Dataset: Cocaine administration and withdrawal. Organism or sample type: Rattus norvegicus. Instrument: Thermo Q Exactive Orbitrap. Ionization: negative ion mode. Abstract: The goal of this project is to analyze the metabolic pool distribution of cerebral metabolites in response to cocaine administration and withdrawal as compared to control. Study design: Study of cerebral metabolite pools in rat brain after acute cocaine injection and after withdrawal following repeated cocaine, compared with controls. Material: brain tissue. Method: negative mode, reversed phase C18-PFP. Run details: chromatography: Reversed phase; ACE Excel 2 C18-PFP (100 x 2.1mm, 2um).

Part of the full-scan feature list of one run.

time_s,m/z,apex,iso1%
199,333.1,6.8e3,-
199,596.4,5.6e3,-
199,638.1,5.5e3,46
199,476.3,1.7e4,37
199,243.1,8.8e3,-
199,784.4,8.5e3,48
199,240.1,7.4e3,-
199,851.3,7.3e3,37
200,588.3,8.4e3,-
200,558.3,6.1e3,-
200,781.6,5.5e3,-
200,986.7,6.9e3,-
200,945.9,6.1e3,-
201,862.3,8.6e3,-
201,987.3,7.7e3,98
201,960.1,5.9e3,-
201,304.1,2.7e4,14
201,326.1,8.3e3,-
201,405.3,7.7e3,27
201,893.8,6.7e3,-
201,995.6,5.5e3,-
202,350.2,2.4e4,23
202,493.3,1.5e4,29
202,719.2,1.0e4,-
202,372.2,6.0e3,-
202,279.1,5.9e3,29
202,359.3,6.1e3,-
202,884.5,5.6e3,-
203,796.7,2.1e4,-
203,292.2,1.7e4,14
203,409.3,5.9e3,-
203,431.2,2.9e4,23
203,460.3,1.8e4,28
203,540.2,1.1e4,-
203,633.4,7.1e3,-
203,899.7,6.3e3,-
204,720.7,2.5e4,-
204,322.2,1.5e4,24
204,541.0,6.3e3,-
204,488.2,1.0e4,40
204,930.6,8.1e3,-
204,931.7,7.7e3,27
205,335.2,7.1e3,-
205,931.2,7.0e3,-
205,329.2,6.7e3,-
205,816.1,6.6e3,-
205,414.2,6.6e3,43
205,946.2,2.3e4,39
205,281.2,1.6e4,28
205,783.5,1.3e4,-
205,957.0,8.9e3,-
205,451.2,6.2e3,-
206,967.9,1.2e4,64
206,957.4,7.8e3,-
206,783.1,1.7e4,28
206,324.2,1.5e4,24
206,774.1,9.8e3,-
206,967.2,9.2e3,-
207,951.9,1.7e4,80
207,818.7,1.6e4,-
207,788.4,8.1e3,24
207,978.8,7.8e3,-
207,997.3,6.7e3,-
207,672.1,5.6e3,-
207,896.8,3.9e4,7
207,866.6,3.6e4,35
207,906.1,2.9e4,23
207,926.1,2.0e4,19
207,381.3,1.5e4,24
207,634.8,1.2e4,-
207,978.4,1.2e4,-
207,809.5,7.7e3,37
207,947.7,7.0e3,85
207,950.2,6.7e3,-
207,989.6,6.0e3,-
208,851.1,2.7e4,22
208,824.8,1.6e4,33
208,659.9,1.1e4,-
208,994.7,7.8e3,-
208,443.3,7.0e3,31
209,493.4,9.5e3,38
209,905.2,5.9e3,-
209,350.2,5.6e3,-
209,386.3,1.3e4,26
209,792.0,1.2e4,61
209,708.6,1.2e4,29
209,698.6,8.5e3,-
209,593.9,7.4e3,-
209,239.1,7.1e3,-
209,477.4,6.3e3,-
210,995.8,1.1e4,-
210,759.0,6.9e3,-
210,323.2,5.7e3,-
210,238.9,5.7e3,-
210,848.7,1.6e4,67
210,195.1,1.0e4,21
211,801.7,2.5e4,-
211,798.9,5.8e3,-
211,375.2,1.1e4,-
212,415.3,9.6e3,29
